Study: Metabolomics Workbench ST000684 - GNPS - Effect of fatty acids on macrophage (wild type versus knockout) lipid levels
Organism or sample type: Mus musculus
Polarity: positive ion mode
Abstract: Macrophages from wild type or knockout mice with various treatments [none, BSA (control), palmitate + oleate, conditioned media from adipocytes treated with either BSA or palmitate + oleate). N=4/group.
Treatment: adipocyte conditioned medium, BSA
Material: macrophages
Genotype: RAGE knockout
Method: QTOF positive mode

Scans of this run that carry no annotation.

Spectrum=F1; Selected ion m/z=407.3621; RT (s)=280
(81.0671 | 4.0)
(87.0561 | 3.7)
(109.0994 | 2.3)
(129.0516 | 2.5)
(129.0967 | 9.2)
(149.0179 | 10.5)
(155.0701 | 2.8)
(173.1335 | 3.7)
(194.0035 | 3.1)
(301.1386 | 5.8)
(349.2091 | 3.1)
(389.3703 | 4.4)
(390.3652 | 8.3)
(407.3618 | 100.0)

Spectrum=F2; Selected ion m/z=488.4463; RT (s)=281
(97.0756 | 7.5)
(185.1214 | 5.2)
(265.2453 | 6.2)
(271.1998 | 6.3)
(327.2542 | 15.5)
(407.3688 | 13.5)
(425.4086 | 5.9)
(435.3934 | 6.0)
(453.3460 | 6.1)
(453.3829 | 20.3)
(458.0153 | 6.1)
(471.3524 | 21.7)
(471.3794 | 6.2)
(488.4478 | 100.0)

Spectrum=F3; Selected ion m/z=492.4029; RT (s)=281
(60.0844 | 4.7)
(74.0959 | 4.4)
(88.1109 | 3.0)
(101.1115 | 5.1)
(102.1278 | 100.0)
(251.0457 | 3.4)
(251.0530 | 4.7)
(307.1098 | 10.9)
(353.3557 | 2.7)
(363.1659 | 25.7)
(391.2748 | 2.9)
(419.2345 | 21.4)
(475.3057 | 32.2)
(492.4007 | 84.7)

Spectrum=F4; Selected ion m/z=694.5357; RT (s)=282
(184.0705 | 1.1)
(253.2530 | 1.4)
(302.1340 | 1.2)
(407.2699 | 1.2)
(413.2741 | 1.3)
(509.4618 | 1.8)
(579.5306 | 100.0)
(677.5123 | 2.3)
(694.5450 | 34.2)

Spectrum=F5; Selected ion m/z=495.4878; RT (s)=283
(59.0624 | 18.4)
(104.0703 | 1.4)
(274.2835 | 1.5)
(301.1465 | 3.2)
(403.3492 | 1.9)
(413.2671 | 100.0)
(436.3127 | 2.9)
(437.3997 | 3.9)
(477.2196 | 2.0)
(477.2443 | 4.0)
(477.4169 | 4.0)
(477.4709 | 13.2)
(478.3024 | 4.1)
(495.4850 | 82.9)

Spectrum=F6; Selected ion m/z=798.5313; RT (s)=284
(149.0219 | 20.5)
(167.0339 | 9.8)
(184.0716 | 22.3)
(261.1496 | 4.7)
(279.1556 | 9.1)
(339.2872 | 3.3)
(391.2834 | 100.0)
(408.3094 | 5.2)
(615.4930 | 10.6)
(639.5002 | 10.0)
(657.5079 | 18.7)
(739.4440 | 3.4)
(739.4890 | 7.9)
(780.5427 | 89.2)

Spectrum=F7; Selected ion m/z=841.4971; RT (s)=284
(184.0718 | 4.6)
(337.2764 | 1.2)
(407.2587 | 1.3)
(413.2755 | 1.3)
(457.2296 | 3.7)
(457.2540 | 1.3)
(481.2402 | 3.1)
(505.2311 | 12.0)
(515.4632 | 1.8)
(517.4651 | 3.2)
(781.5092 | 1.0)
(783.5642 | 1.0)
(823.5573 | 2.5)
(841.5007 | 100.0)

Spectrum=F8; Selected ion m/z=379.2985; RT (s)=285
(101.1088 | 7.8)
(173.0945 | 18.1)
(187.1142 | 3.9)
(204.0820 | 4.9)
(213.1267 | 3.3)
(214.9470 | 8.8)
(232.0808 | 14.9)
(236.1454 | 3.5)
(250.0856 | 12.1)
(253.1482 | 8.2)
(344.2982 | 4.2)
(361.3813 | 4.3)
(362.2170 | 4.4)
(379.2989 | 100.0)

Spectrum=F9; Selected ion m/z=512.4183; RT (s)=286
(59.0647 | 2.7)
(133.0872 | 7.1)
(177.1130 | 7.5)
(221.1303 | 2.8)
(294.2022 | 2.7)
(327.1991 | 37.3)
(459.3967 | 4.0)
(477.4108 | 6.1)
(477.4381 | 4.4)
(494.4005 | 3.4)
(495.3720 | 3.4)
(495.4005 | 10.7)
(495.4666 | 2.1)
(512.4156 | 100.0)

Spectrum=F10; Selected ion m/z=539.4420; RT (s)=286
(149.0954 | 13.4)
(189.0908 | 5.3)
(191.1086 | 22.8)
(206.1183 | 10.3)
(208.1340 | 8.3)
(217.0898 | 4.7)
(234.1109 | 8.4)
(235.0977 | 3.9)
(252.1224 | 23.6)
(461.4000 | 3.7)
(487.3814 | 3.2)
(521.5054 | 4.7)
(522.4135 | 100.0)
(539.4477 | 68.0)

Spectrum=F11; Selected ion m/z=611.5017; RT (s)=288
(59.0633 | 4.3)
(88.1129 | 2.1)
(444.3743 | 5.4)
(455.3473 | 2.6)
(456.3330 | 3.2)
(474.3537 | 3.7)
(517.4726 | 62.9)
(558.5228 | 3.0)
(576.4138 | 3.1)
(576.5580 | 3.3)
(593.4549 | 4.6)
(593.5446 | 3.9)
(594.4370 | 6.7)
(611.5052 | 100.0)

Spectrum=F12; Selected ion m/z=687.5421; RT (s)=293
(149.0216 | 10.7)
(150.0287 | 5.0)
(167.0311 | 2.7)
(184.0711 | 21.0)
(205.0896 | 2.7)
(206.0860 | 1.0)
(262.1488 | 1.1)
(279.1587 | 9.2)
(280.1581 | 6.2)
(297.2487 | 1.1)
(391.2871 | 16.7)
(392.2870 | 26.2)
(409.3160 | 1.2)
(687.5372 | 100.0)

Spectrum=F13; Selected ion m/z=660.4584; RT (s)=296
(519.4394 | 100.0)
(660.4616 | 75.0)

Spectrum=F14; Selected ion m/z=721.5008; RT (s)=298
(184.0733 | 3.8)
(285.2433 | 2.5)
(311.2577 | 45.2)
(313.1476 | 2.2)
(313.2736 | 49.5)
(314.1437 | 1.6)
(339.2906 | 2.7)
(442.3043 | 2.3)
(535.4756 | 3.4)
(536.4763 | 15.2)
(662.5054 | 1.4)
(685.4953 | 1.5)
(703.4945 | 2.9)
(721.5064 | 100.0)

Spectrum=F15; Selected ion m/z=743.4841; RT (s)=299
(184.0720 | 1.4)
(311.2535 | 2.7)
(313.2737 | 4.8)
(352.3564 | 4.0)
(353.3605 | 2.0)
(431.2155 | 10.9)
(433.2330 | 9.7)
(448.3513 | 2.0)
(602.5295 | 3.7)
(628.5527 | 1.7)
(684.4886 | 1.6)
(708.5241 | 1.7)
(725.5429 | 2.3)
(743.4890 | 100.0)

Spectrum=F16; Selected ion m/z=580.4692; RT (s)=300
(59.0650 | 4.5)
(104.1051 | 1.7)
(255.2346 | 3.7)
(281.2506 | 2.1)
(283.2566 | 2.9)
(301.1410 | 61.5)
(302.1446 | 66.8)
(475.3619 | 1.8)
(527.4767 | 3.6)
(545.3934 | 3.5)
(545.5045 | 6.2)
(562.5175 | 2.5)
(563.4989 | 10.3)
(580.4658 | 100.0)

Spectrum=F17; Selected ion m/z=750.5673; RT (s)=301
(184.0719 | 13.9)
(311.2586 | 1.6)
(312.2644 | 2.4)
(313.2640 | 2.3)
(339.2880 | 1.3)
(340.2951 | 2.4)
(341.2982 | 2.1)
(413.2614 | 1.1)
(496.3417 | 3.0)
(567.4403 | 3.4)
(691.4262 | 3.8)
(692.5117 | 1.1)
(732.5106 | 1.0)
(750.5596 | 100.0)

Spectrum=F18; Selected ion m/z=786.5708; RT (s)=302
(184.0724 | 14.0)
(429.1684 | 3.9)
(430.1756 | 4.1)
(447.1918 | 1.6)
(457.1939 | 1.9)
(458.2032 | 3.1)
(597.4863 | 4.1)
(601.5103 | 1.9)
(627.5137 | 3.1)
(645.5465 | 1.3)
(728.5172 | 57.8)
(768.5604 | 7.0)
(768.6085 | 1.3)
(786.5751 | 100.0)

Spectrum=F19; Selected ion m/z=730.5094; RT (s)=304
(135.1143 | 3.3)
(184.0719 | 44.9)
(185.0783 | 9.3)
(186.0749 | 7.0)
(311.2574 | 88.4)
(312.2614 | 76.0)
(338.2248 | 2.8)
(339.2895 | 97.3)
(340.2936 | 100.0)
(392.2498 | 4.1)
(392.2662 | 3.6)
(589.4711 | 8.8)
(695.5786 | 2.5)
(712.5026 | 39.9)

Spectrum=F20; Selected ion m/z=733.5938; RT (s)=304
(184.0717 | 28.6)
(301.1390 | 1.1)
(455.2827 | 1.1)
(455.3163 | 4.7)
(547.4505 | 1.1)
(547.4763 | 1.6)
(548.4710 | 12.7)
(592.4826 | 3.2)
(592.5040 | 4.5)
(638.4371 | 1.3)
(675.5381 | 100.0)
(715.5536 | 2.0)

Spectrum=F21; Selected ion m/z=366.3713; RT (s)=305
(88.0781 | 1.2)
(88.1132 | 100.0)
(279.0918 | 3.2)
(284.2940 | 12.6)
(366.3735 | 32.7)

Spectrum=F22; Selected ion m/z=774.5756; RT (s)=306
(184.0723 | 19.8)
(399.2317 | 1.2)
(716.5204 | 92.4)
(774.5658 | 100.0)

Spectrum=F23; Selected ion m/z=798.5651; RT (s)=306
(149.0219 | 2.5)
(167.0338 | 0.8)
(184.0722 | 14.3)
(279.1587 | 1.3)
(312.2619 | 1.0)
(390.3145 | 1.0)
(391.2809 | 17.9)
(519.4876 | 1.1)
(520.4877 | 2.1)
(700.5027 | 0.8)
(740.5521 | 1.0)
(780.5470 | 18.7)
(796.0029 | 0.9)
(798.5623 | 100.0)

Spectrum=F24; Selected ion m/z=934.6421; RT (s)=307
(415.1756 | 5.9)
(471.2384 | 5.5)
(527.2996 | 9.9)
(581.2390 | 5.3)
(619.2870 | 3.3)
(637.2968 | 8.5)
(675.3563 | 2.9)
(693.3623 | 13.4)
(731.4113 | 9.4)
(749.4238 | 23.6)
(787.4853 | 2.7)
(805.4910 | 6.5)
(861.5405 | 3.2)
(934.6387 | 100.0)

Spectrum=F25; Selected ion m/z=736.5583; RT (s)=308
(184.0728 | 18.3)
(549.4887 | 1.5)
(550.4920 | 2.5)
(551.4948 | 11.9)
(678.5078 | 100.0)
(736.5562 | 31.5)

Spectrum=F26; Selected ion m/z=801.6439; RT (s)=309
(184.0726 | 18.7)
(185.0770 | 0.8)
(519.4950 | 0.7)
(596.4760 | 0.7)
(617.4483 | 1.0)
(618.4577 | 9.8)
(642.5204 | 0.8)
(660.5161 | 0.6)
(741.4482 | 0.8)
(742.4487 | 11.3)
(765.5199 | 0.6)
(783.5613 | 1.5)
(783.6088 | 0.8)
(801.6408 | 100.0)

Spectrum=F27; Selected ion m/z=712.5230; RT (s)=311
(184.0725 | 17.3)
(285.2392 | 1.0)
(523.4703 | 85.1)
(571.4614 | 3.4)
(664.4652 | 1.1)
(695.4449 | 0.9)
(695.4863 | 6.8)
(701.5542 | 2.7)
(701.5855 | 1.0)
(704.5266 | 5.2)
(712.5226 | 100.0)

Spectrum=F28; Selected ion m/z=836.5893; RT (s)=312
(184.0720 | 12.6)
(575.4980 | 4.0)
(576.5034 | 24.9)
(651.5277 | 5.1)
(704.5259 | 1.2)
(705.5296 | 2.0)
(778.5359 | 100.0)
(818.5948 | 3.6)
(836.5895 | 66.0)

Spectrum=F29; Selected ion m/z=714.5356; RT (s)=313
(184.0713 | 47.9)
(363.1656 | 13.0)
(419.2362 | 15.7)
(475.2990 | 31.3)
(540.4750 | 16.6)
(665.4670 | 16.5)
(668.4392 | 17.7)
(697.4543 | 72.0)
(702.5601 | 21.8)
(704.5194 | 74.7)
(705.5287 | 77.5)
(706.5275 | 57.6)
(707.5566 | 13.6)
(714.5312 | 100.0)

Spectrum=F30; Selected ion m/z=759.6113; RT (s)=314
(184.0726 | 23.4)
(549.4966 | 1.6)
(574.4923 | 13.8)
(575.5018 | 3.3)
(600.4988 | 1.3)
(617.4982 | 1.6)
(618.5176 | 15.4)
(701.5573 | 100.0)
(704.5167 | 1.7)
(726.4993 | 2.9)
(727.5242 | 1.1)
(741.5381 | 1.4)
(741.5812 | 1.6)
(742.5266 | 1.1)
